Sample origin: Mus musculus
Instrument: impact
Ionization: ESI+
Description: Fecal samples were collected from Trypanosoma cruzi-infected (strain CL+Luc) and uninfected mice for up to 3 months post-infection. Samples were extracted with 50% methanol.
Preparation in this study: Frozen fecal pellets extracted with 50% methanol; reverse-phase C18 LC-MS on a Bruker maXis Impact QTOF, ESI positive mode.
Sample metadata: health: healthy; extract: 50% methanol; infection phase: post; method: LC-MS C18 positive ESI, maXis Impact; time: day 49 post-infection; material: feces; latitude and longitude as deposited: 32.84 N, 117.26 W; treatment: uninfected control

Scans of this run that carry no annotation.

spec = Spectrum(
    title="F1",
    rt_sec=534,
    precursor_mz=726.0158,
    peak_mz=np.array([699.4830, 679.4265, 621.3885, 505.3014, 447.2951, 389.2535, 389.2216, 233.1783, 175.1369, 157.1275, 117.0957, 117.0602, 115.0804, 99.0856]),
    y=np.array([28, 44, 37, 38, 46, 46, 40, 40, 77, 44, 100, 36, 37, 38])
)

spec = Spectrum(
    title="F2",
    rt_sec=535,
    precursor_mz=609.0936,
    peak_mz=np.array([567.3351, 563.3755, 505.3398, 447.2948, 393.2132, 389.2523, 371.2439, 313.2006, 233.1783, 175.1364, 157.1269, 144.0829, 133.0904, 117.0958]),
    y=np.array([46, 55, 65, 95, 61, 100, 36, 28, 28, 66, 25, 26, 55, 86])
)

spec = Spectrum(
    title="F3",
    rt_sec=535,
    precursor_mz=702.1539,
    peak_mz=np.array([700.4778, 699.9750, 699.4768, 644.4307, 233.1767, 177.1175, 175.1381, 166.0955, 157.1261, 133.0905, 117.0958, 115.0797, 89.0644, 87.0499]),
    y=np.array([34, 100, 88, 22, 22, 35, 46, 18, 21, 38, 32, 21, 20, 25])
)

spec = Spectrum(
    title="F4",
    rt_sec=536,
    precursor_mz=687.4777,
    peak_mz=np.array([684.4323, 630.0957, 629.7635, 629.4163, 389.2488, 177.1180, 175.1369, 166.0951, 144.0817, 133.0917, 117.0965, 115.0802, 99.0863, 87.0494]),
    y=np.array([32, 32, 41, 31, 28, 33, 65, 31, 28, 67, 100, 34, 28, 38])
)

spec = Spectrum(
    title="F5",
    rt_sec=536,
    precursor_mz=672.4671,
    peak_mz=np.array([670.9589, 670.4576, 669.9522, 669.7732, 669.4495, 389.2510, 177.1161, 175.1373, 157.1261, 133.0912, 117.0963, 115.0813, 89.0660, 87.0498]),
    y=np.array([75, 100, 17, 5, 22, 5, 9, 9, 5, 13, 18, 5, 9, 5])
)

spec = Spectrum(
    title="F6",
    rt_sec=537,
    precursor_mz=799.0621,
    peak_mz=np.array([796.8536, 796.5198, 796.1813, 709.4395, 593.3528, 477.2732, 447.2952, 389.2538, 233.1789, 186.1292, 175.1378, 157.1267, 117.0961, 99.0852]),
    y=np.array([39, 57, 35, 34, 35, 34, 42, 34, 60, 43, 84, 48, 100, 34])
)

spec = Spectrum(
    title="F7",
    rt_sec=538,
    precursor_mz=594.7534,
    peak_mz=np.array([592.3749, 591.3824, 581.3510, 563.3798, 523.3107, 505.3351, 447.2946, 389.2526, 349.1859, 331.2114, 233.1783, 186.1291, 175.1369, 117.0958]),
    y=np.array([28, 37, 47, 38, 28, 84, 100, 85, 44, 29, 39, 29, 68, 70])
)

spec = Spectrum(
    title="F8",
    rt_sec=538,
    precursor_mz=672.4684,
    peak_mz=np.array([670.9596, 670.4582, 669.9490, 669.4476, 614.7466, 447.2928, 177.1154, 175.1384, 144.0801, 133.0900, 117.0962, 115.0804, 99.0861, 89.0652]),
    y=np.array([68, 100, 21, 28, 8, 10, 13, 16, 8, 20, 19, 8, 13, 10])
)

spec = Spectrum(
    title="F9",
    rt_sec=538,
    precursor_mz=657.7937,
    peak_mz=np.array([655.4366, 563.3743, 447.2910, 389.2495, 177.1185, 175.1384, 157.1270, 144.0809, 133.0912, 117.0963, 115.0813, 99.0860, 89.0660, 87.0516]),
    y=np.array([62, 37, 41, 47, 36, 78, 34, 42, 67, 100, 39, 52, 46, 41])
)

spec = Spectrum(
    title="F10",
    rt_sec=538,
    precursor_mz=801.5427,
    peak_mz=np.array([767.4772, 709.4360, 651.3875, 535.3137, 477.2663, 447.2941, 389.2558, 233.1786, 186.1288, 175.1370, 157.1260, 157.1070, 117.0954, 103.0442]),
    y=np.array([50, 53, 43, 53, 40, 59, 52, 47, 53, 91, 42, 67, 100, 40])
)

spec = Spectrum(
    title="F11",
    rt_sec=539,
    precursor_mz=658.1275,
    peak_mz=np.array([655.9358, 655.4346, 655.0921, 505.3377, 447.2948, 389.2541, 177.1171, 175.1367, 157.1277, 144.0823, 133.0909, 117.0955, 115.0802, 89.0641]),
    y=np.array([45, 54, 38, 36, 70, 55, 63, 60, 55, 46, 74, 100, 61, 35])
)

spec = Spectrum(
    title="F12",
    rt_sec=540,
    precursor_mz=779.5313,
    peak_mz=np.array([723.4512, 665.4098, 607.3684, 549.3270, 505.3380, 491.2838, 447.2933, 389.2568, 233.1780, 186.1267, 175.1371, 157.1263, 117.0967, 103.0440]),
    y=np.array([46, 40, 37, 37, 37, 35, 57, 38, 56, 35, 61, 40, 100, 36])
)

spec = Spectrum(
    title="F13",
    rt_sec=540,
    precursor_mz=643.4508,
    peak_mz=np.array([641.4308, 640.4139, 640.0797, 595.3629, 447.2943, 389.2521, 177.1161, 175.1372, 157.1252, 133.0907, 117.0957, 115.0821, 99.0847, 89.0656]),
    y=np.array([35, 48, 34, 30, 45, 56, 54, 80, 37, 52, 100, 39, 44, 39])
)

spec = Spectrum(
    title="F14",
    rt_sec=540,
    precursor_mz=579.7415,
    peak_mz=np.array([537.3258, 505.3338, 447.2957, 421.2403, 389.2517, 371.2444, 331.2108, 313.2020, 299.1411, 233.1762, 175.1375, 133.0917, 117.0977, 87.0493]),
    y=np.array([68, 78, 100, 44, 83, 54, 84, 74, 86, 56, 87, 45, 98, 46])
)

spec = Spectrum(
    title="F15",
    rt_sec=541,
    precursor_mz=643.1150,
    peak_mz=np.array([640.4168, 640.0868, 505.3382, 447.2934, 389.2541, 313.2017, 233.1792, 177.1154, 175.1372, 133.0902, 117.0960, 99.0852, 89.0652, 87.0494]),
    y=np.array([32, 39, 34, 37, 31, 23, 28, 27, 47, 59, 100, 36, 35, 33])
)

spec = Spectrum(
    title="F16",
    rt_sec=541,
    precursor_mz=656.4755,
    peak_mz=np.array([654.4205, 621.4211, 597.3443, 563.3780, 542.3384, 513.3174, 505.3348, 447.2933, 389.2531, 233.1785, 175.1375, 133.0910, 117.0960, 89.0647]),
    y=np.array([60, 37, 36, 46, 32, 36, 63, 73, 69, 35, 53, 69, 100, 38])
)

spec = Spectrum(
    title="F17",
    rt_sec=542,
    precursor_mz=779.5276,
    peak_mz=np.array([723.4570, 722.8085, 665.4138, 607.3727, 447.2934, 389.2536, 186.1281, 175.1379, 157.1250, 157.1082, 117.0952, 115.0812, 103.0442, 99.0855]),
    y=np.array([49, 34, 33, 34, 43, 52, 38, 73, 64, 57, 100, 34, 37, 41])
)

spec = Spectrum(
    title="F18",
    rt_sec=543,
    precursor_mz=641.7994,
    peak_mz=np.array([639.4128, 563.3754, 505.3374, 491.3046, 447.2937, 437.2368, 433.2688, 389.2537, 331.2132, 175.1377, 133.0908, 117.0967, 99.0859, 89.0650]),
    y=np.array([52, 45, 46, 36, 57, 47, 41, 51, 45, 60, 50, 100, 36, 50])
)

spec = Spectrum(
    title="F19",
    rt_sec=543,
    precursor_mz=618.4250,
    peak_mz=np.array([616.4092, 616.0757, 615.7398, 615.4064, 615.0537, 540.0052, 505.3394, 447.2952, 389.2526, 371.2431, 363.1663, 175.1368, 133.0918, 117.0955]),
    y=np.array([22, 62, 85, 100, 9, 8, 12, 9, 15, 9, 8, 14, 8, 24])
)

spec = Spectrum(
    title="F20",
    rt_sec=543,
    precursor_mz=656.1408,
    peak_mz=np.array([654.4229, 654.0887, 597.3409, 563.3814, 505.3355, 447.2920, 389.2579, 233.1770, 175.1380, 133.0900, 117.0959, 115.0803, 99.0859, 89.0661]),
    y=np.array([100, 89, 20, 31, 49, 45, 40, 24, 52, 36, 64, 31, 22, 19])
)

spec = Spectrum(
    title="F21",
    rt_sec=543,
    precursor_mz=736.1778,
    peak_mz=np.array([699.9823, 699.4741, 678.4506, 177.1160, 175.1376, 166.0956, 157.1262, 144.0831, 133.0908, 117.0959, 108.0910, 99.0857, 89.0652, 87.0496]),
    y=np.array([29, 45, 31, 44, 78, 28, 46, 36, 60, 100, 29, 69, 28, 33])
)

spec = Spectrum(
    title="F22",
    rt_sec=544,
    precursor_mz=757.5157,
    peak_mz=np.array([737.4645, 679.4268, 563.3483, 505.3330, 447.2957, 447.2594, 389.2546, 389.2151, 186.1286, 175.1383, 157.1264, 157.1082, 117.0960, 99.0858]),
    y=np.array([67, 51, 49, 58, 81, 71, 79, 43, 86, 74, 41, 48, 100, 46])
)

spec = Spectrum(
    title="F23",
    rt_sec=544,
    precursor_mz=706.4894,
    peak_mz=np.array([703.4531, 670.9611, 670.4517, 551.3367, 449.2692, 177.1146, 175.1373, 157.1265, 133.0907, 117.0957, 115.0803, 99.0855, 89.0650, 87.0509]),
    y=np.array([39, 45, 43, 32, 32, 60, 82, 49, 100, 86, 52, 55, 51, 34])
)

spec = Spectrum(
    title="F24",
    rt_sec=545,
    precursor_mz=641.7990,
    peak_mz=np.array([640.0848, 639.7509, 639.4155, 611.3660, 563.3749, 505.3362, 447.2955, 437.2418, 389.2524, 313.2001, 175.1368, 133.0907, 117.0959, 115.0806]),
    y=np.array([64, 96, 100, 36, 34, 65, 76, 34, 63, 34, 51, 53, 85, 34])
)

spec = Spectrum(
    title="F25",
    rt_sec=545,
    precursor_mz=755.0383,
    peak_mz=np.array([752.8264, 752.4908, 752.1537, 679.4247, 563.3442, 505.3345, 447.2943, 447.2603, 389.2551, 186.1291, 175.1376, 157.1262, 117.0957, 99.0858]),
    y=np.array([58, 93, 78, 34, 40, 36, 33, 38, 62, 38, 80, 40, 100, 40])
)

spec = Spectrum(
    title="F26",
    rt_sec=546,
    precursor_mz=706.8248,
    peak_mz=np.array([670.4567, 447.2914, 389.2468, 233.1788, 177.1162, 175.1379, 157.1261, 144.0824, 133.0903, 117.0966, 115.0809, 99.0863, 89.0653, 87.0490]),
    y=np.array([28, 29, 29, 49, 34, 71, 46, 30, 100, 84, 29, 28, 51, 30])
)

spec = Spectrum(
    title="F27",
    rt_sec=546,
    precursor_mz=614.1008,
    peak_mz=np.array([611.3945, 563.3655, 505.3339, 447.2955, 389.2494, 371.1046, 356.0717, 355.0720, 349.1872, 285.0119, 223.0674, 175.1367, 133.0911, 117.0964]),
    y=np.array([47, 39, 51, 66, 63, 33, 40, 100, 40, 42, 36, 55, 43, 59])
)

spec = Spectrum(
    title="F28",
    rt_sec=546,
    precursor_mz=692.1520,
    peak_mz=np.array([681.4373, 563.3796, 447.2952, 389.2534, 233.1790, 177.1167, 175.1371, 157.1279, 144.0832, 133.0902, 117.0965, 115.0809, 99.0854, 89.0651]),
    y=np.array([28, 24, 35, 49, 38, 40, 66, 26, 25, 51, 100, 34, 27, 28])
)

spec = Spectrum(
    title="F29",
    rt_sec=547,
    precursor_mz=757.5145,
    peak_mz=np.array([737.4727, 563.3371, 505.3031, 447.2915, 389.2525, 389.2174, 331.2102, 233.1803, 175.1378, 157.1280, 117.0960, 115.0796, 99.0850, 87.0497]),
    y=np.array([27, 27, 35, 51, 35, 32, 25, 34, 92, 24, 100, 31, 31, 29])
)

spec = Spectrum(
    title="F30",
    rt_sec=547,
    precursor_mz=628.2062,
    peak_mz=np.array([371.1029, 359.0305, 357.0704, 356.0734, 355.0724, 300.0655, 299.0650, 297.0866, 286.0139, 285.0126, 281.0540, 225.0471, 224.0681, 223.0668]),
    y=np.array([21, 25, 18, 34, 100, 18, 59, 10, 10, 40, 11, 30, 13, 59])
)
